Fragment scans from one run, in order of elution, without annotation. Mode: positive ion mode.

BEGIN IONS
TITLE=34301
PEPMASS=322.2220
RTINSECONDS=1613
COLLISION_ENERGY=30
59.0783 843
60.9076 784
65.7843 999
102.0273 874
117.3552 830
133.7750 911
205.4132 770
END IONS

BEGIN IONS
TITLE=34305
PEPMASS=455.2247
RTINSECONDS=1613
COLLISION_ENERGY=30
59.0604 999
63.9302 690
134.1259 674
325.1628 660
END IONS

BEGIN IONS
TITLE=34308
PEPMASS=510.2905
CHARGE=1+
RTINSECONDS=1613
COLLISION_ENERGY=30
70.3904 836
71.0207 849
123.0717 898
355.4402 999
END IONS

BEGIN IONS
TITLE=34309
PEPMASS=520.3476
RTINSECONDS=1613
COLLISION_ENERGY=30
55.4621 560
61.8059 596
88.1117 999
92.5013 621
95.9784 571
97.0648 732
END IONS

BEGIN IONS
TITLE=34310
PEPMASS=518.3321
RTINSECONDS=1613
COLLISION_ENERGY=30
60.5099 999
65.0719 779
116.4496 820
212.3692 885
277.4372 773
312.0897 775
329.8330 842
END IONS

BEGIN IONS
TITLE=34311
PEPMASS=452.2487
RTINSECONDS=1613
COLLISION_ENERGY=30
78.9244 819
97.0643 999
118.8402 835
156.0430 947
389.8045 955
END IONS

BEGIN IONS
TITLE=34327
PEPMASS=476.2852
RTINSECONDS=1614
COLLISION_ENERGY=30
52.4925 576
53.4996 648
61.2010 619
64.7731 641
81.3809 631
85.5276 783
88.1121 999
103.1369 619
308.6375 683
END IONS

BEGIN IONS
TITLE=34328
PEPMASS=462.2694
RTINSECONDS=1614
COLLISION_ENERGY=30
79.0862 350
84.9421 366
88.1119 999
97.0644 356
101.0591 360
102.1274 378
300.2379 362
347.9925 339
END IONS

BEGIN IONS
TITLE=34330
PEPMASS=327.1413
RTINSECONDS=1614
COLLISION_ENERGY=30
71.1796 999
END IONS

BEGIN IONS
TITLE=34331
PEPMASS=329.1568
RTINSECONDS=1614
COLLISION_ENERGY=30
96.8054 658
101.3096 607
103.8967 628
105.1876 602
108.6121 779
200.0300 764
282.5132 623
329.1601 999
END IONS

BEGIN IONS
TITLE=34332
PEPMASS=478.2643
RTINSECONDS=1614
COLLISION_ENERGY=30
59.0600 639
59.9167 626
88.1120 844
97.0645 999
99.0439 777
113.0595 754
123.0797 559
200.2264 518
210.8328 526
END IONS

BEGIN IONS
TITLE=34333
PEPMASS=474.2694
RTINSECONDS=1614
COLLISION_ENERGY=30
58.9304 432
88.1122 999
113.0590 512
419.7113 418
END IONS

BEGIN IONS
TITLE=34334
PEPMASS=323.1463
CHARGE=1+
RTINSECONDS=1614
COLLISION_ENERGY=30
85.0118 521
109.9502 549
152.8988 507
166.9202 543
323.1439 999
END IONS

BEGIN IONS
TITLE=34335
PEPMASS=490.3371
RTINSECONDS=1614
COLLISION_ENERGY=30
59.0604 757
88.1120 999
89.0510 321
175.8413 359
399.7571 365
END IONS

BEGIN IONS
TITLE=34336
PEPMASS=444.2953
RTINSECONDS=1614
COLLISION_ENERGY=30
61.5912 457
61.8118 407
88.1122 999
112.1996 488
113.6840 502
327.1918 446
END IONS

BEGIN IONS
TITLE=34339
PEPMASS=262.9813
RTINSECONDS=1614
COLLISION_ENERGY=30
64.5272 313
92.3799 423
99.0803 316
102.5521 321
104.9921 999
END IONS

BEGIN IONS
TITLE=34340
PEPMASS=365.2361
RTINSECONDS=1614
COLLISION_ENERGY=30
59.0601 999
70.8745 541
104.9918 788
123.5486 657
139.6601 558
143.4890 537
167.1452 500
END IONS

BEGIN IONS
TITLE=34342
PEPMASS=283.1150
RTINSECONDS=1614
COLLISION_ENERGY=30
56.5044 288
82.0528 308
104.9921 999
113.4162 276
256.6746 288
END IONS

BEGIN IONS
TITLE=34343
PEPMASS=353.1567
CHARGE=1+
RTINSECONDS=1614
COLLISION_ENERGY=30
64.5062 989
64.7085 936
77.0493 883
213.7101 899
349.8372 858
353.1538 999
END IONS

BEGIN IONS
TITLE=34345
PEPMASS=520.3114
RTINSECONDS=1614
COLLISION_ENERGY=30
60.1613 636
88.1123 999
122.0766 699
154.2744 605
155.0225 637
219.3269 659
END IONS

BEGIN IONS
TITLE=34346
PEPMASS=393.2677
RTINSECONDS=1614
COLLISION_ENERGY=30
59.0602 999
83.0321 517
165.0926 601
178.2209 485
192.1171 476
END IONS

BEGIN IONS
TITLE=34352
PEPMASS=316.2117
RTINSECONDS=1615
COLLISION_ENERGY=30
58.9840 626
102.0914 999
111.0437 875
201.0150 713
316.2138 770
END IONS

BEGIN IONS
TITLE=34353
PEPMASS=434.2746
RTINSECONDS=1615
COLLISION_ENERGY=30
59.0603 521
77.0719 549
88.1120 999
169.0872 682
323.1821 551
END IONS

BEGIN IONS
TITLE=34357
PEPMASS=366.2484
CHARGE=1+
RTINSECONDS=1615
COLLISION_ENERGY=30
67.9820 878
76.9033 995
263.9732 899
276.8763 999
322.8926 953
END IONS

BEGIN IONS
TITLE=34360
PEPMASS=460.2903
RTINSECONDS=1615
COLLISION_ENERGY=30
88.1117 965
99.0447 899
119.0856 999
177.1311 778
284.0430 754
297.9009 859
END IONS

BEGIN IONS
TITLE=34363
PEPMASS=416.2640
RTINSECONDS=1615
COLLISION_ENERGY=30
55.5460 294
60.2900 313
79.4163 288
88.1120 999
129.8860 317
133.3125 336
END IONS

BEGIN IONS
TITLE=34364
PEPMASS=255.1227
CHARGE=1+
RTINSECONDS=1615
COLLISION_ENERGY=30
137.4704 999
195.1383 840
END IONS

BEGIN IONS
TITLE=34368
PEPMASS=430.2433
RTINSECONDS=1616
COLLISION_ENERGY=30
68.0031 410
88.1119 999
114.0847 415
115.9278 367
205.0983 393
208.2334 398
278.0875 401
291.0834 459
388.1032 443
END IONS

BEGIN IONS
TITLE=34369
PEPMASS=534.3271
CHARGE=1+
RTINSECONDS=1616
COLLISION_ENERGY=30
59.0602 846
88.1119 999
100.7028 716
124.0621 850
170.7785 719
393.5094 848
END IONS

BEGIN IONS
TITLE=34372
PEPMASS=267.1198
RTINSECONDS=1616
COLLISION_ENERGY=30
76.4874 463
101.3118 490
101.7492 448
122.7860 557
170.1994 584
267.1189 999
END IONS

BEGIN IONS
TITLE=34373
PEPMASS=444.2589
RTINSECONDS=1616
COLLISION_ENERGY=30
88.1118 999
99.0433 525
185.2399 546
193.8004 537
413.6957 508
431.8113 641
END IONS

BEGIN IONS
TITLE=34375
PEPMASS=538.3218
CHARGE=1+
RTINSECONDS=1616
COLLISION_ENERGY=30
71.1539 841
81.4676 999
95.3975 853
109.0747 804
118.6234 850
157.0062 883
164.1081 840
188.7265 850
240.3329 841
END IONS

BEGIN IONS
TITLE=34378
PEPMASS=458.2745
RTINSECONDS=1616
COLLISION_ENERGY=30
60.9778 999
62.6434 864
72.7516 801
79.4276 774
84.5149 837
88.1123 973
132.7381 771
236.7061 942
277.5562 908
343.6836 918
END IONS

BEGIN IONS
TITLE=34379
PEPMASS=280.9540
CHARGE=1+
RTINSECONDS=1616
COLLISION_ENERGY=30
64.3479 182
99.8051 178
104.9923 999
111.7656 198
117.3218 182
201.8270 208
214.0929 180
224.6915 176
END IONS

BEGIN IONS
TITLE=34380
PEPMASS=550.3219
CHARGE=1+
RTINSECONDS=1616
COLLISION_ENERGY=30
59.0601 999
88.1119 664
182.5908 595
322.3642 700
END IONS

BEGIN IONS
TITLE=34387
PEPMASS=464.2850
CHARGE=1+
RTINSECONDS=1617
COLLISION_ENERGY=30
51.1395 810
71.7745 768
74.1045 809
74.5269 724
92.2871 723
105.5878 999
130.8155 772
174.7919 771
END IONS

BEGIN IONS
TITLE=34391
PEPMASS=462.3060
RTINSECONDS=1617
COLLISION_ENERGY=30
59.0602 725
61.0901 517
88.1119 999
97.0647 800
99.0437 919
102.1274 668
382.7305 538
END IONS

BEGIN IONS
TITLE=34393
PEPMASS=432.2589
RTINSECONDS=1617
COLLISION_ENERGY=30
88.1122 999
99.0442 454
102.1285 313
141.0896 259
END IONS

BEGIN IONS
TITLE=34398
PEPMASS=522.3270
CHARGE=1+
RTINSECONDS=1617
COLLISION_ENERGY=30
88.1120 999
193.0799 840
431.2003 983
481.7688 980
515.5189 892
END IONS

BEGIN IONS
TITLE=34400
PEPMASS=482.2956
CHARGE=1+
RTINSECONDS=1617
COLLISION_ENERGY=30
84.0839 836
95.2480 999
96.7165 988
280.5852 952
END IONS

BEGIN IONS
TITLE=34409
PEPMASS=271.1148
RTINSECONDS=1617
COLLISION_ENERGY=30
68.1704 935
94.3942 890
119.1657 936
167.1068 999
END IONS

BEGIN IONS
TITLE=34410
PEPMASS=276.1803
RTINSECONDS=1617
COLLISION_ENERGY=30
105.4132 774
171.1013 999
224.0674 819
246.6454 772
END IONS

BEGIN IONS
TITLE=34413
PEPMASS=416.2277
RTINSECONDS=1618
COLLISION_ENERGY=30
50.5392 451
74.0960 523
83.7978 329
88.1119 999
89.5597 364
END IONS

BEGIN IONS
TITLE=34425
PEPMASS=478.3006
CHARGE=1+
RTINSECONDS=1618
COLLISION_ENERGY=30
59.0605 714
88.1121 999
99.0440 788
435.1111 564
END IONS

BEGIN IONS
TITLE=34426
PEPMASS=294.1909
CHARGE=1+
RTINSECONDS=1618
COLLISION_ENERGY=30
54.1568 925
77.8560 936
113.9717 999
END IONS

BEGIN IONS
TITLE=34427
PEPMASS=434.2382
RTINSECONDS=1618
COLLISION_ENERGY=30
52.8962 425
59.0603 462
74.0961 606
88.1118 999
97.0648 539
153.8870 363
192.9029 392
END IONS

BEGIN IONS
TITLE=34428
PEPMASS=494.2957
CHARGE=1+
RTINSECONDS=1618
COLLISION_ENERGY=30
59.0605 999
61.8604 823
71.3248 628
137.0288 621
197.4084 719
202.2939 706
END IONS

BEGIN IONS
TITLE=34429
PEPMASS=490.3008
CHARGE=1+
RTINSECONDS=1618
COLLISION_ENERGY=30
59.0604 822
61.4690 399
88.1120 999
243.4754 461
373.3039 385
END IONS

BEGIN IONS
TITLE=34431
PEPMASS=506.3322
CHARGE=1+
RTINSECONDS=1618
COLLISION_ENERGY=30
88.1123 999
97.0647 648
99.0445 446
286.2620 412
316.6977 419
END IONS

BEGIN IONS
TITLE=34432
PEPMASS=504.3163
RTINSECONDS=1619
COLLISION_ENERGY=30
74.9506 531
88.1121 999
99.0430 573
113.0445 427
114.8481 528
123.0796 692
298.9618 490
END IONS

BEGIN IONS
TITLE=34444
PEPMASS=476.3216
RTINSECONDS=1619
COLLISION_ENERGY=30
59.0606 564
88.1119 999
132.8389 559
202.7726 557
END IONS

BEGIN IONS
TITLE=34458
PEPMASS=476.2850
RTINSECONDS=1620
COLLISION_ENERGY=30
88.1117 999
139.8667 718
142.8926 660
323.8643 699
END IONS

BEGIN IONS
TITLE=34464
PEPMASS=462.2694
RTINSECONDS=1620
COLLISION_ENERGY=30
88.1121 999
97.0647 360
99.0440 559
390.3534 377
END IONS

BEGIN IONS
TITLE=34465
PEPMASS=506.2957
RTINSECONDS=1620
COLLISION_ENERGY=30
75.9308 629
88.1124 999
97.0648 757
360.0700 689
418.1688 650
477.7920 732
END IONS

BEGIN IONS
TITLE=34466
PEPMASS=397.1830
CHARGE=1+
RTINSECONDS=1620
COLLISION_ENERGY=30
60.7771 869
66.1967 967
75.8185 999
END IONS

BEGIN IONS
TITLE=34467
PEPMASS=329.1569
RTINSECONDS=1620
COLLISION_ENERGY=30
53.9355 505
59.0605 608
255.1209 606
329.1573 999
END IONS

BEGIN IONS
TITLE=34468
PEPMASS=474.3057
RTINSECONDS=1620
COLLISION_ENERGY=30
59.0604 999
65.0707 588
87.0417 552
88.1120 816
210.9174 589
226.7799 607
END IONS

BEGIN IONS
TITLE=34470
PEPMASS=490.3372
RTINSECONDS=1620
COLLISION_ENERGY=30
59.0604 583
88.1118 999
135.8916 387
229.8944 336
380.0543 326
END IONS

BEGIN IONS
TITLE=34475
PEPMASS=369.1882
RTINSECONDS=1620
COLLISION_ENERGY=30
60.7759 967
66.2220 806
69.5420 759
71.9237 857
76.2600 815
143.0880 904
144.2562 999
174.6500 860
END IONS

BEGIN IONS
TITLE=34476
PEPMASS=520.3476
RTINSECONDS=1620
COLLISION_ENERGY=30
59.0605 834
87.9883 510
88.1120 837
97.0642 999
127.8257 766
186.0356 629
328.0345 704
356.8810 627
END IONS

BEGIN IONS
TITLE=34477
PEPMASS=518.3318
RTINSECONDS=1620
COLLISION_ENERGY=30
59.0602 999
148.1455 573
210.0491 607
331.4119 655
468.8248 622
END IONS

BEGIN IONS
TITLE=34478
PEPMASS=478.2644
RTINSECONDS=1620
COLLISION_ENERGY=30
53.1135 740
59.0604 919
78.7629 637
96.7806 654
97.0648 999
99.0435 801
112.4666 575
122.7554 668
183.6240 684
END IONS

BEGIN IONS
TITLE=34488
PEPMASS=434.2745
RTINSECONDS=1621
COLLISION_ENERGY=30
59.0604 535
71.0444 380
74.0961 523
88.1119 999
113.0600 464
123.0803 499
169.0847 371
198.9071 423
280.8973 440
314.9715 394
END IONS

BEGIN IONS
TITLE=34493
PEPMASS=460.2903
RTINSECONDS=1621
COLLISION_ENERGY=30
51.0333 590
59.0605 661
88.1119 999
119.0856 746
126.8867 493
209.7993 623
END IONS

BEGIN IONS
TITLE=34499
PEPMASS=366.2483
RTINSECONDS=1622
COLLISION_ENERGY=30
51.8153 922
66.6425 846
78.9820 999
92.3228 919
100.8362 850
109.7119 984
170.3879 803
265.8647 859
291.4177 823
END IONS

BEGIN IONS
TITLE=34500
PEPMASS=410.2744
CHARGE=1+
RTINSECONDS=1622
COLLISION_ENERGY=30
50.9278 783
141.8490 853
314.7913 999
END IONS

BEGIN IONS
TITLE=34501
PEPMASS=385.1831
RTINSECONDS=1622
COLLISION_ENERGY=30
59.0603 849
66.0265 618
97.0650 829
119.8890 636
123.0415 999
123.0808 588
END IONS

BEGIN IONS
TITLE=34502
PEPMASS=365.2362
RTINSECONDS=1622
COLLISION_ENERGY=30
55.0713 748
59.0603 999
104.9921 686
237.2523 665
322.6575 775
END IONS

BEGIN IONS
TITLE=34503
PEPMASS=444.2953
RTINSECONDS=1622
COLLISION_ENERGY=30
65.0620 675
88.1117 999
102.1268 835
152.1165 628
237.8716 596
267.0415 718
283.8589 572
343.0724 599
396.3107 704
422.0190 702
END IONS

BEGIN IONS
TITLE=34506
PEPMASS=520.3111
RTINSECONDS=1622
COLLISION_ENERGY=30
59.0604 796
88.1120 999
157.9718 819
205.8629 753
208.0602 720
274.7281 759
354.7196 710
356.0630 700
END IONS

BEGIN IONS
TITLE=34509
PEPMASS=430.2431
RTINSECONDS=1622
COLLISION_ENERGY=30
59.0604 372
65.9831 346
88.1120 999
98.1369 438
153.9323 331
END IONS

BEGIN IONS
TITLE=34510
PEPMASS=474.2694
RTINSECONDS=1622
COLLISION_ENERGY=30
74.0964 616
88.1119 999
102.1276 612
169.0854 800
198.2074 464
END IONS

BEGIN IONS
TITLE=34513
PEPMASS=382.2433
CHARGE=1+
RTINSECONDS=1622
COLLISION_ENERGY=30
64.6087 914
84.4312 909
150.4890 999
150.9507 900
176.3805 913
192.1213 859
205.8773 919
END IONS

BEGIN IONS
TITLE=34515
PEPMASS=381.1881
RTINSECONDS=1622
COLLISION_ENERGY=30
53.0563 519
55.4339 548
71.6820 497
74.4657 569
99.3389 606
106.4249 546
109.6804 524
252.1640 563
381.1906 999
END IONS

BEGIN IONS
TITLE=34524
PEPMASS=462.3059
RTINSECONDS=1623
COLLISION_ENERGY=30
56.0342 538
88.1120 999
99.0439 574
101.0598 678
102.1272 588
111.0799 543
157.0865 523
169.0861 654
END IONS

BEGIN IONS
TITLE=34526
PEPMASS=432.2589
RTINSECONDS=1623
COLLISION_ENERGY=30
57.7904 196
59.0605 377
77.5007 226
88.1116 999
118.9856 216
123.5755 222
END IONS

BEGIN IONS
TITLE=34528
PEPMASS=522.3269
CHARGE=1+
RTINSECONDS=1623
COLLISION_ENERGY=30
67.7701 871
71.7971 898
85.1187 826
97.0641 954
289.6115 886
385.8408 999
END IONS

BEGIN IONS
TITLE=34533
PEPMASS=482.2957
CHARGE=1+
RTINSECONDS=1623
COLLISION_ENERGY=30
87.8714 727
90.0314 791
123.0417 999
399.0217 779
END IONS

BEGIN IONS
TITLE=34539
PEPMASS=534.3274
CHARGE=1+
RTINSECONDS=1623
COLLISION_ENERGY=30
56.5962 916
57.1560 999
62.6669 876
73.7768 939
86.2458 985
99.0436 992
125.1866 840
174.4314 878
245.1413 889
261.7711 963
END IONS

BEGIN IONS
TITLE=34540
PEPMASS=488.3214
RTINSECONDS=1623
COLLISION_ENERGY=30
78.0696 422
88.1120 999
91.1139 480
171.1722 425
END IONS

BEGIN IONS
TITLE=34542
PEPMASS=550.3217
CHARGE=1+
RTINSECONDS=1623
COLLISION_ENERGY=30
184.3074 999
251.9140 911
297.7180 827
END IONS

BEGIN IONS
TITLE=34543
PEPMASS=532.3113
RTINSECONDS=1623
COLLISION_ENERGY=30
75.8971 973
99.0445 933
133.0109 999
149.1626 967
END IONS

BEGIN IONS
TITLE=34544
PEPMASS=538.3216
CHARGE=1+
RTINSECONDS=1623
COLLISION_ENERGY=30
57.5512 908
71.9905 827
77.5773 759
90.5229 999
106.5341 794
206.4317 953
493.6909 959
END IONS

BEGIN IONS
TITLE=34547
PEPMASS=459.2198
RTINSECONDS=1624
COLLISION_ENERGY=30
50.9059 404
54.0447 429
59.0602 999
68.2898 451
108.8048 384
254.5591 450
END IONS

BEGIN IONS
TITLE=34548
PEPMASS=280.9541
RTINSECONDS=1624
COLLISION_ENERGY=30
66.1826 142
68.8503 112
104.9921 999
143.7227 116
151.7130 125
END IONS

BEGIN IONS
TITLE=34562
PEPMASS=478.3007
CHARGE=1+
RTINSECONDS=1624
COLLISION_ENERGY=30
59.0604 999
97.0644 672
99.0439 743
111.0808 604
123.0806 782
277.1642 540
385.9982 530
422.7294 574
END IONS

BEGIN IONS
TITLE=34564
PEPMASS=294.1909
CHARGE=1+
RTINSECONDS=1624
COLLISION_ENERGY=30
50.0783 802
67.0087 951
69.9822 976
71.9127 785
89.9271 785
92.9249 937
118.0783 999
135.0062 794
137.9449 874
164.8335 971
172.0845 871
240.7540 792
275.1121 963
286.2074 822
END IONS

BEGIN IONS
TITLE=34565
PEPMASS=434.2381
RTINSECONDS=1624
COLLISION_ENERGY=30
59.0603 304
74.0964 389
88.1120 999
109.0641 322
115.0743 315
415.0928 282
END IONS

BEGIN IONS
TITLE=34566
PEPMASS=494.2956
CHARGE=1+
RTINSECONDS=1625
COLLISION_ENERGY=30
97.0649 999
137.0327 633
141.1137 658
273.1416 725
357.1221 632
END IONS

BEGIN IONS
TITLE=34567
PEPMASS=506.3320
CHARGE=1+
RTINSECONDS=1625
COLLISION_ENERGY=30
88.1119 999
97.0647 480
113.0595 648
123.0795 489
350.3188 367
END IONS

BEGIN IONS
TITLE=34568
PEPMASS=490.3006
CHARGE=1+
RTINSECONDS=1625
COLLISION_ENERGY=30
59.0603 389
59.6871 318
62.5580 293
71.4169 313
81.7268 332
88.1120 999
393.8531 338
END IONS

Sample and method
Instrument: Thermo Orbitrap ID-X Tribrid
Method: positive mode lipidomics, C18
Run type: pooled QC
Run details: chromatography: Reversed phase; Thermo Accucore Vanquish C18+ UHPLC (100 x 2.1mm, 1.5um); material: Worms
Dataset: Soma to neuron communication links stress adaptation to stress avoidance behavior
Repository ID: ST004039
